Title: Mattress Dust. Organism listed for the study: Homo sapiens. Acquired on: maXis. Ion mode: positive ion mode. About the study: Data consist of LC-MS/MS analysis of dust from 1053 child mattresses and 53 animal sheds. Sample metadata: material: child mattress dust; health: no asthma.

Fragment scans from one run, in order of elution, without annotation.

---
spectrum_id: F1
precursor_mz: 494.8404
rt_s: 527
masses: [133.085,144.077,166.090,177.112,183.210,199.096,218.103,221.140,289.159,331.172,333.187,377.211,413.290,421.242,427.214,463.249,481.258,492.295]
heights: [10000,7203,6776,8038,2185,2333,2092,2611,5759,2500,6885,4092,3148,2092,3406,2462,4407,2647]

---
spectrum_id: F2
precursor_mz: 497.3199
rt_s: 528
masses: [133.087,144.077,166.090,177.113,188.104,221.138,289.161,333.192,334.194,377.215,399.272,419.226,427.224,481.260,494.311,494.814,495.307,497.320]
heights: [427,386,118,338,121,149,131,360,152,503,159,187,115,131,421,450,164,10000]

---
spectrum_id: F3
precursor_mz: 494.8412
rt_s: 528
masses: [133.086,144.077,146.092,175.103,177.113,188.106,221.139,233.069,251.087,271.126,333.189,334.193,375.204,377.216,421.241,472.798,479.239]
heights: [10000,3958,1626,1583,6577,1641,1942,1726,1611,1626,3987,1626,1827,3452,1525,1827,2820]

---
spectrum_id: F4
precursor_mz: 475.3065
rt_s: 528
masses: [133.086,144.075,177.113,199.091,233.070,277.103,289.162,333.187,337.167,375.195,377.217,419.225,472.301,472.806,473.292,473.346,475.306]
heights: [478,181,215,182,161,178,231,289,205,210,161,187,326,490,197,877,10000]

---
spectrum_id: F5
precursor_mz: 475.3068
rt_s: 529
masses: [133.085,144.078,177.112,183.208,265.167,289.163,311.295,333.193,334.191,343.221,375.199,377.216,421.242,437.240,472.300,472.798,473.338,475.306]
heights: [372,143,171,221,200,178,220,305,135,132,160,308,131,135,410,403,544,10000]

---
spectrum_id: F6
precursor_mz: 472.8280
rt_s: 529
masses: [133.088,144.078,166.090,177.115,189.044,207.048,217.103,221.139,233.070,289.167,333.189,334.189,375.197,377.216,381.198,419.227,421.240,450.280]
heights: [10000,5145,7402,8392,4625,3922,4155,7352,5170,5819,4858,3922,3506,5378,3247,2884,3455,3196]

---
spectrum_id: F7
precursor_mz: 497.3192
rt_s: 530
masses: [133.084,144.074,177.112,289.161,333.190,377.214,481.256,497.318]
heights: [424,391,417,421,640,643,417,10000]

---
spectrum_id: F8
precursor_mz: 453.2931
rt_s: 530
masses: [133.088,144.074,177.112,233.070,289.164,333.186,377.206,437.240,450.288,450.789,453.293]
heights: [568,412,403,265,251,381,289,464,312,476,10000]

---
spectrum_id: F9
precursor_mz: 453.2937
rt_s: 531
masses: [133.085,144.078,177.108,289.164,331.173,333.186,377.218,393.208,429.280,450.281,450.782,451.787,453.294]
heights: [404,428,528,375,319,303,289,297,359,672,900,378,10000]

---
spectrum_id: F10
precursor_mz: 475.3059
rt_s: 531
masses: [133.085,251.084,311.290,333.189,472.237,472.307,472.793,473.236,473.335,475.306]
heights: [721,493,659,493,484,936,663,533,1505,10000]

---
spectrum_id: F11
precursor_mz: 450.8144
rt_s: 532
masses: [133.087,144.078,177.112,233.070,277.096,333.188,369.297,370.304,428.271,435.225]
heights: [1020,635,1278,997,485,734,10000,2520,816,676]

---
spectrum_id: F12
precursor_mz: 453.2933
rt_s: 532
masses: [166.091,370.297,371.301,437.241,450.784,453.291]
heights: [666,1198,655,816,806,10000]

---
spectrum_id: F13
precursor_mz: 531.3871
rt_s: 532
masses: [471.229,531.387]
heights: [189,10000]

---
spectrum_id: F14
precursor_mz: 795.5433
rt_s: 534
masses: [795.543]
heights: [10000]

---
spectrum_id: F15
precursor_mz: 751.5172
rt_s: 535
masses: [751.517]
heights: [10000]

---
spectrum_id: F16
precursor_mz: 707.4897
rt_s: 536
masses: [707.379,707.491]
heights: [65,10000]

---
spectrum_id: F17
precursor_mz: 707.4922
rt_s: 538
masses: [707.492]
heights: [10000]

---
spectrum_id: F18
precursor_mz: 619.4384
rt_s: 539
masses: [619.317,619.439]
heights: [62,10000]

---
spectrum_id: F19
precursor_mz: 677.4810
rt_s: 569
masses: [283.267,677.481]
heights: [445,10000]

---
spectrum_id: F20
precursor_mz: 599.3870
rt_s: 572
masses: [133.084,144.077,177.113,188.101,333.188,597.400,599.387]
heights: [551,718,600,541,639,531,10000]

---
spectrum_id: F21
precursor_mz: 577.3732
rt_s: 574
masses: [133.084,144.077,188.101,283.261,333.185,377.213,575.405,577.372]
heights: [548,980,331,387,414,384,316,10000]

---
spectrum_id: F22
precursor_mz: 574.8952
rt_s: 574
masses: [133.086,144.076,421.243]
heights: [8192,10000,9929]

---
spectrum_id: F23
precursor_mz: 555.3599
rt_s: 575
masses: [133.085,144.077,177.111,333.189,555.359]
heights: [372,559,460,305,10000]

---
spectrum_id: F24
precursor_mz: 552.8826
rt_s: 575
masses: [133.086,144.077,177.113,289.165,333.190]
heights: [5415,9888,10000,7236,4658]

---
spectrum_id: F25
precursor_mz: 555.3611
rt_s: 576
masses: [232.076,555.359]
heights: [554,10000]

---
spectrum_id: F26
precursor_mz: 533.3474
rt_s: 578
masses: [133.085,144.077,166.094,177.112,221.139,333.190,377.203,525.276,530.363,531.384,533.349]
heights: [521,658,338,327,409,423,448,559,399,442,10000]

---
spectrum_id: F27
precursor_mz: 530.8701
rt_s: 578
masses: [133.086,144.077,166.090,177.114,221.133,377.219]
heights: [4377,10000,4521,6958,3826,3943]

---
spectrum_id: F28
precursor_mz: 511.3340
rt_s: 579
masses: [133.090,166.092,377.206,378.226,421.234,511.334]
heights: [327,333,463,364,472,10000]

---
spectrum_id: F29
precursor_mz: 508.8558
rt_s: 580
masses: [133.087,144.078,177.112,333.187,375.197,481.260,507.333]
heights: [6777,10000,5396,5132,6519,5059,4006]

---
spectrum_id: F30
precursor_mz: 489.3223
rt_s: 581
masses: [144.077,166.090,177.112,333.188,377.215,481.262,486.317,486.805,487.354,489.322]
heights: [618,561,436,322,518,453,350,330,498,10000]

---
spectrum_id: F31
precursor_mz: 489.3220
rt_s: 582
masses: [133.086,144.078,177.111,377.212,487.358,489.323]
heights: [773,1245,1158,594,569,10000]

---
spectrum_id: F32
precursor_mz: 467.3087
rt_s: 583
masses: [133.085,177.111,377.215,464.298,467.309]
heights: [540,481,526,820,10000]

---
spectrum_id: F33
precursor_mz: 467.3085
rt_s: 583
masses: [144.078,166.091,177.111,464.303,467.307]
heights: [764,471,1077,625,10000]

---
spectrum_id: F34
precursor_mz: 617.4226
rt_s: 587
masses: [166.092,617.421]
heights: [545,10000]

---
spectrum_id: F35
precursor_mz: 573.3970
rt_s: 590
masses: [573.396]
heights: [10000]

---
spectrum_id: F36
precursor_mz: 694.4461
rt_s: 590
masses: [144.078,166.093,177.114,311.300,333.196,691.495,692.498,694.444]
heights: [787,1295,525,594,465,6084,4678,10000]

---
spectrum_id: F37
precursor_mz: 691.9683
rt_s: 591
masses: [133.089,166.090,177.112,210.118,311.296,333.191,690.082,690.406]
heights: [5033,5634,10000,3834,4135,4963,7364,7042]

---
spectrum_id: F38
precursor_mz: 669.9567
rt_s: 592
masses: [117.092,133.085,144.078,166.089,177.112,188.108,210.115,311.295,312.305,333.190]
heights: [3660,7568,5591,3408,6934,3296,3228,10000,2817,2842]

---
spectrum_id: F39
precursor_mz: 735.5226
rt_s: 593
masses: [735.523]
heights: [10000]

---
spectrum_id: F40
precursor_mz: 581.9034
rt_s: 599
masses: [133.086,134.087,144.076,177.112,188.106,283.263,284.266,331.174,333.188,377.208]
heights: [4504,839,1943,3445,1036,10000,2188,922,2302,1760]

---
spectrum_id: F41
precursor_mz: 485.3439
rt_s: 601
masses: [427.341,485.344]
heights: [518,10000]

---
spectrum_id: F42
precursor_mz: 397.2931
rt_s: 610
masses: [142.941,397.292]
heights: [1180,10000]

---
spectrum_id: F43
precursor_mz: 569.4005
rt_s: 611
masses: [569.401]
heights: [10000]

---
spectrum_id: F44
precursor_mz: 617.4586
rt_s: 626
masses: [617.459]
heights: [10000]

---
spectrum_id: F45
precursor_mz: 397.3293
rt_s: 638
masses: [311.289,382.405,397.329]
heights: [449,559,10000]

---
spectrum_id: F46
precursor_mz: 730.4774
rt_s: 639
masses: [133.088,144.080,166.091,188.104,221.143,421.236,730.478]
heights: [504,460,1378,614,756,683,10000]

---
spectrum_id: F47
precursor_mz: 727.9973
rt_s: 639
masses: [133.087,144.074,166.090,177.112,188.101,210.119,421.243,499.351]
heights: [10000,9414,7354,8716,8018,4670,7275,4124]

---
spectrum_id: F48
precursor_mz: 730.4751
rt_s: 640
masses: [144.077,166.092,177.111,188.103,377.211,730.478]
heights: [1333,584,603,526,389,10000]

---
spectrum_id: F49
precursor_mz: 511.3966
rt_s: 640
masses: [511.397]
heights: [10000]

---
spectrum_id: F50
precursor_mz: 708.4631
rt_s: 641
masses: [133.085,144.078,166.090,177.113,333.188,708.460]
heights: [621,408,604,413,260,10000]

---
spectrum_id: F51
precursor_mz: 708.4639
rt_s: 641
masses: [133.085,144.079,166.086,177.113,188.099,221.136,333.193,377.210,463.248,485.358,708.462]
heights: [321,641,378,538,402,405,285,391,296,331,10000]

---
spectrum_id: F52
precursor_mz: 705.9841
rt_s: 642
masses: [133.087,144.077,166.088,177.113,210.116,221.140,232.128,333.184,377.215,421.234,701.392]
heights: [9595,10000,3264,6509,2725,3818,2937,2554,3762,2842,2898]

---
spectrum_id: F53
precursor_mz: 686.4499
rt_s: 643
masses: [133.087,144.077,166.090,177.111,201.108,210.119,232.129,243.125,254.143,377.213,443.292,483.367,686.450]
heights: [446,914,809,454,359,256,334,258,276,336,285,241,10000]

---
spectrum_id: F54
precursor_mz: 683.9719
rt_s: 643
masses: [133.085,144.076,166.088,177.113,188.102,210.119,221.137,254.145,333.191,377.215,378.212,419.223,421.239,657.368]
heights: [4678,3799,2262,10000,3506,1858,2947,3618,1899,2793,1760,1522,2039,1635]

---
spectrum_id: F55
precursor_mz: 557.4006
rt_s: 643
masses: [555.428,557.402]
heights: [785,10000]

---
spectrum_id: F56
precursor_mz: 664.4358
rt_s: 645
masses: [133.086,144.077,166.088,177.110,188.105,232.133,333.184,377.217,378.219,421.239,457.314,513.382,664.436]
heights: [323,837,376,365,388,177,196,348,167,223,163,185,10000]

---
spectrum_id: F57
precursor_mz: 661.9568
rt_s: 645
masses: [133.087,144.076,166.091,177.113,188.106,333.189,377.212,385.249,421.239,657.346]
heights: [10000,4016,7856,4988,2793,3516,5239,3442,5562,2769]

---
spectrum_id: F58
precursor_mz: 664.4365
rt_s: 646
masses: [117.089,133.087,166.090,177.113,333.189,377.215,421.234,661.460,664.436]
heights: [388,800,331,737,258,288,237,350,10000]

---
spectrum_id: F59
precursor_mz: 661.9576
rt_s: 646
masses: [133.086,144.078,166.090,177.113,188.103,221.136,333.188,659.471]
heights: [2529,2074,1749,1907,1917,1417,2371,10000]

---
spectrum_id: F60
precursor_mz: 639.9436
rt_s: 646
masses: [133.087,144.078,166.093,177.114,188.103,210.115,221.139,377.214,421.241,457.314,551.311]
heights: [10000,8740,2844,9346,3101,3777,2983,3706,4336,2448,3311]
